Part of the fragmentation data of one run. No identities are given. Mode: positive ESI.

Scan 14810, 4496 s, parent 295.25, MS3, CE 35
277.29 (1.00), 252.87 (0.07), 193.04 (0.06), 197.27 (0.05), 241.08 (0.05), 259.43 (0.04)

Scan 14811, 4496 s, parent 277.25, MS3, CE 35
95.34 (1.00), 163.18 (0.73), 149.03 (0.63), 241.41 (0.58), 207.23 (0.41), 235.54 (0.36), 144.94 (0.35), 135.19 (0.27),
195.14 (0.17), 221.09 (0.15), 259.42 (0.10), 174.84 (0.08), 146.96 (0.06)

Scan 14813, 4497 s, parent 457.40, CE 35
398.37 (1.00), 380.36 (0.27), 158.00 (0.05)

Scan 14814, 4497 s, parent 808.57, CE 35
790.54 (1.00), 772.59 (0.67), 650.51 (0.58), 690.52 (0.49), 754.53 (0.10), 789.83 (0.09)

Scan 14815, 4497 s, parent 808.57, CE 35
790.53 (1.00), 791.58 (0.73), 772.63 (0.49), 650.46 (0.47), 690.50 (0.42), 773.56 (0.39), 651.56 (0.38), 691.54 (0.27),
754.47 (0.16), 755.86 (0.09)

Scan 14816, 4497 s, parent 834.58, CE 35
816.54 (1.00), 716.41 (0.81), 798.53 (0.56), 817.40 (0.49), 799.57 (0.18), 676.30 (0.17), 781.23 (0.14), 774.64 (0.13),
677.58 (0.08), 763.11 (0.08), 717.34 (0.07), 694.47 (0.07), 675.29 (0.06), 476.69 (0.05), 616.97 (0.04)

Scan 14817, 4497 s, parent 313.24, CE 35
295.16 (1.00), 277.27 (0.21)

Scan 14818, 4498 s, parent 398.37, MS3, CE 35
380.32 (1.00), 158.05 (0.65), 282.30 (0.28), 300.24 (0.15), 205.21 (0.05)

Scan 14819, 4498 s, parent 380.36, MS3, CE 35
115.93 (1.00), 334.30 (0.98), 352.26 (0.75), 149.31 (0.39), 299.69 (0.23), 251.50 (0.16), 362.62 (0.12), 264.97 (0.10),
338.47 (0.09), 282.06 (0.09), 247.41 (0.05)

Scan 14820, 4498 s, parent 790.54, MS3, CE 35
772.61 (1.00), 238.78 (0.26), 433.89 (0.06)

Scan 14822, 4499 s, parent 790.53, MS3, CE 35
772.70 (1.00), 496.55 (0.43), 650.44 (0.13)

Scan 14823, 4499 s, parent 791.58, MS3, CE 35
773.75 (1.00), 369.26 (0.12)

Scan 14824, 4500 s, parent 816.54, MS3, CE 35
780.69 (1.00), 534.58 (0.32), 317.01 (0.23)

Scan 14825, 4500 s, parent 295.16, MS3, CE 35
277.14 (1.00), 259.23 (0.19), 170.71 (0.08), 179.17 (0.06), 147.07 (0.05), 104.87 (0.05), 180.87 (0.05), 128.96 (0.04),
165.09 (0.04)

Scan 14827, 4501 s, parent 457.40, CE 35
398.36 (1.00), 380.32 (0.33), 158.04 (0.04)

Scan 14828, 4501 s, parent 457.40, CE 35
398.36 (1.00), 399.45 (0.36), 380.34 (0.28), 381.48 (0.11)

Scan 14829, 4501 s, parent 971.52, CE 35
471.65 (1.00), 815.68 (0.26), 644.68 (0.07), 338.73 (0.06), 731.57 (0.06)

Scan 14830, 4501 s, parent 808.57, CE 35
790.53 (1.00), 650.55 (0.69), 690.39 (0.58), 772.45 (0.52), 754.64 (0.07)

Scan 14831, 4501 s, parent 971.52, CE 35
934.48 (1.00), 922.27 (0.45)

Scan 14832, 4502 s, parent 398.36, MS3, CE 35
380.35 (1.00), 158.04 (0.69), 300.20 (0.26), 282.42 (0.16), 116.00 (0.08), 352.40 (0.04)

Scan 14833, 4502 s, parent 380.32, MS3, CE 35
334.37 (1.00), 116.04 (0.48), 282.30 (0.26), 265.19 (0.16), 362.42 (0.13), 135.14 (0.11), 111.91 (0.10), 352.00 (0.05)

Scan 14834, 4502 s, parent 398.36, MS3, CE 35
380.42 (1.00), 158.07 (0.78), 300.26 (0.17), 282.24 (0.16), 115.80 (0.09), 352.34 (0.05)

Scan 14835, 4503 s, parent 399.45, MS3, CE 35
381.37 (1.00), 157.97 (0.72), 301.45 (0.20), 283.32 (0.17), 159.06 (0.16), 300.84 (0.11), 282.32 (0.05)

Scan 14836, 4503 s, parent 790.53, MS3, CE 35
772.59 (1.00), 755.03 (0.11), 592.52 (0.08), 677.77 (0.04), 467.32 (0.04)

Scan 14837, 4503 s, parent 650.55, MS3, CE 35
184.01 (1.00), 289.42 (0.32)

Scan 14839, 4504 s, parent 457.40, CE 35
398.41 (1.00), 380.35 (0.31), 158.03 (0.05)

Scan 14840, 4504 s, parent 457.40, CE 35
398.39 (1.00), 399.38 (0.32), 380.35 (0.26), 381.40 (0.09), 158.07 (0.04)

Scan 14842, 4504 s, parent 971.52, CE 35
809.62 (1.00), 953.30 (0.90), 365.30 (0.77), 723.54 (0.48), 925.26 (0.34), 752.15 (0.33), 813.64 (0.19), 786.20 (0.16),
891.92 (0.11)

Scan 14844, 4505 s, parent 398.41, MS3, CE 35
380.35 (1.00), 158.05 (0.74), 300.23 (0.19), 282.17 (0.14), 265.21 (0.04)

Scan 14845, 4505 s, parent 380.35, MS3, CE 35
334.26 (1.00), 115.84 (0.72), 362.67 (0.34), 282.51 (0.15), 296.63 (0.15), 121.16 (0.11), 352.15 (0.08), 165.20 (0.08),
264.89 (0.08), 111.91 (0.08), 316.78 (0.08), 135.32 (0.06)

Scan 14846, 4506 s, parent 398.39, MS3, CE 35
380.55 (1.00), 158.04 (0.99), 282.43 (0.13), 352.37 (0.09), 300.08 (0.06)

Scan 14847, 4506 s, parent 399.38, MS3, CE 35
381.46 (1.00), 158.01 (0.63), 159.02 (0.29), 283.42 (0.19), 300.26 (0.15), 301.11 (0.15)

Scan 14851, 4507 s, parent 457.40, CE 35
398.36 (1.00), 399.38 (0.34), 380.38 (0.28), 381.50 (0.08), 158.03 (0.05)

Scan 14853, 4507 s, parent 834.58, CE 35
816.56 (1.00), 716.54 (1.00), 798.53 (0.96), 676.51 (0.43), 774.70 (0.09), 814.69 (0.09), 675.48 (0.08), 693.50 (0.06),
780.62 (0.06)

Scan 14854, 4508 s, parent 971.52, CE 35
934.92 (1.00), 911.61 (0.89), 647.74 (0.70), 655.92 (0.65), 737.22 (0.52), 788.48 (0.46), 854.74 (0.40), 835.18 (0.37),
535.62 (0.18), 435.06 (0.12)

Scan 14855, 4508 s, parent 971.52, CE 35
936.58 (1.00), 955.66 (0.59), 762.74 (0.59), 536.81 (0.47), 463.57 (0.26), 756.71 (0.21), 399.07 (0.19)

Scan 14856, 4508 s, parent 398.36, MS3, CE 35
158.03 (1.00), 380.40 (0.89), 300.29 (0.31), 282.46 (0.13), 116.00 (0.05)

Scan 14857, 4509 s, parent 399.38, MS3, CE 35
381.56 (1.00), 158.01 (0.21), 380.95 (0.21), 159.03 (0.21), 301.41 (0.19), 117.05 (0.15), 283.36 (0.06), 282.63 (0.06)

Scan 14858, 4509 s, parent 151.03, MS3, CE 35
123.08 (1.00)

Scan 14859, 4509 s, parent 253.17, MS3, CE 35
111.90 (1.00)

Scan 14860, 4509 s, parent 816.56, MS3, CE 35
798.53 (1.00), 657.70 (0.30), 716.49 (0.25), 695.12 (0.08), 676.63 (0.07)

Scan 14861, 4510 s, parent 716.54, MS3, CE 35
605.34 (1.00), 504.48 (0.79), 522.63 (0.42)

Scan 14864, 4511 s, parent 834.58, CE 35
816.53 (1.00), 798.55 (0.57), 716.49 (0.43), 676.46 (0.25), 775.57 (0.10), 780.52 (0.06), 805.33 (0.05), 815.03 (0.04)

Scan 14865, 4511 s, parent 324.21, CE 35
268.14 (1.00)

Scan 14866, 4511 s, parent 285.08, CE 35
267.07 (1.00), 257.22 (0.54), 167.03 (0.50), 228.99 (0.43), 270.12 (0.35), 285.12 (0.25), 230.17 (0.19), 162.94 (0.14),
242.12 (0.14), 239.00 (0.12), 243.04 (0.12), 271.08 (0.10), 197.06 (0.10), 266.06 (0.09), 275.32 (0.09), 225.13 (0.09),
268.05 (0.06), 249.24 (0.06), 241.19 (0.06), 191.06 (0.06), 144.99 (0.05), 168.03 (0.05)

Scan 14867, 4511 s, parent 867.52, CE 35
849.77 (1.00), 695.80 (0.69), 321.94 (0.39)

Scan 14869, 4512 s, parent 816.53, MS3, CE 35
798.26 (1.00), 780.53 (0.36), 798.96 (0.31), 424.09 (0.10), 676.58 (0.09), 716.10 (0.08)

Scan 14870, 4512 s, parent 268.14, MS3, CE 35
212.07 (1.00), 252.17 (0.07)

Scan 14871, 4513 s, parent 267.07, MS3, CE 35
249.17 (1.00), 183.12 (0.50), 239.27 (0.43), 185.07 (0.18), 166.97 (0.15), 177.13 (0.13), 209.04 (0.12), 128.82 (0.12),
173.10 (0.10), 247.95 (0.10), 197.10 (0.09), 157.06 (0.07), 211.35 (0.05), 207.35 (0.05)

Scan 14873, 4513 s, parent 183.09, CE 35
164.98 (1.00), 146.92 (0.47), 128.94 (0.10)

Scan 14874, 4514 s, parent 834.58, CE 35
816.44 (1.00), 798.62 (0.59), 716.49 (0.57), 676.46 (0.41), 780.47 (0.08), 787.11 (0.05), 756.50 (0.04), 673.68 (0.04)

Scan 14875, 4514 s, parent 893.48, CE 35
849.41 (1.00)

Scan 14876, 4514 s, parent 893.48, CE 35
796.49 (1.00), 876.47 (0.38), 877.32 (0.18), 574.23 (0.17), 710.17 (0.12), 690.79 (0.09), 638.58 (0.07)

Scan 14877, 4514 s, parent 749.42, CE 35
507.40 (1.00), 731.53 (0.78), 313.42 (0.61), 489.49 (0.60), 511.15 (0.59), 288.61 (0.54), 437.36 (0.39), 568.96 (0.36),
493.14 (0.22), 657.13 (0.17), 349.22 (0.15), 227.00 (0.14), 339.20 (0.12), 607.18 (0.10), 537.13 (0.10), 676.71 (0.10),
298.97 (0.09), 608.70 (0.06)

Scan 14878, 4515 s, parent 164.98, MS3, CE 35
146.92 (1.00), 128.92 (0.34)

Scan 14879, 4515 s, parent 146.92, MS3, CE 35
68.92 (1.00), 128.75 (0.37), 111.00 (0.22), 91.00 (0.11)

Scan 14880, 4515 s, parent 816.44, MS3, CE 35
804.75 (1.00), 258.43 (0.59), 798.93 (0.50), 676.45 (0.46), 286.14 (0.28)

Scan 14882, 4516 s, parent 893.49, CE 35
874.55 (1.00), 581.12 (0.96), 836.09 (0.65), 589.13 (0.40), 857.20 (0.37), 615.52 (0.33), 417.50 (0.30), 689.40 (0.21),
604.09 (0.20), 690.38 (0.17), 812.82 (0.15), 876.70 (0.07)

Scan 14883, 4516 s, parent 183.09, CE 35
165.01 (1.00), 146.93 (0.50), 128.88 (0.10)

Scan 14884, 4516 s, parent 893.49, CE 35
876.64 (1.00), 858.26 (0.99), 796.65 (0.98), 840.58 (0.67), 788.58 (0.56), 775.10 (0.52), 748.75 (0.50), 532.47 (0.34),
811.39 (0.34), 537.35 (0.33), 756.77 (0.32), 835.14 (0.25), 520.14 (0.22), 727.48 (0.21), 850.21 (0.20), 778.17 (0.19),
536.60 (0.18), 852.32 (0.16), 794.43 (0.15), 626.22 (0.14), 875.80 (0.13), 404.15 (0.13)

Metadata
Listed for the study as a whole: food metagenome, blank sample
MS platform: LTQ-FT (Thermo Fisher Scientific)
Sample: organism: food metagenome; food: Pork hum
Project: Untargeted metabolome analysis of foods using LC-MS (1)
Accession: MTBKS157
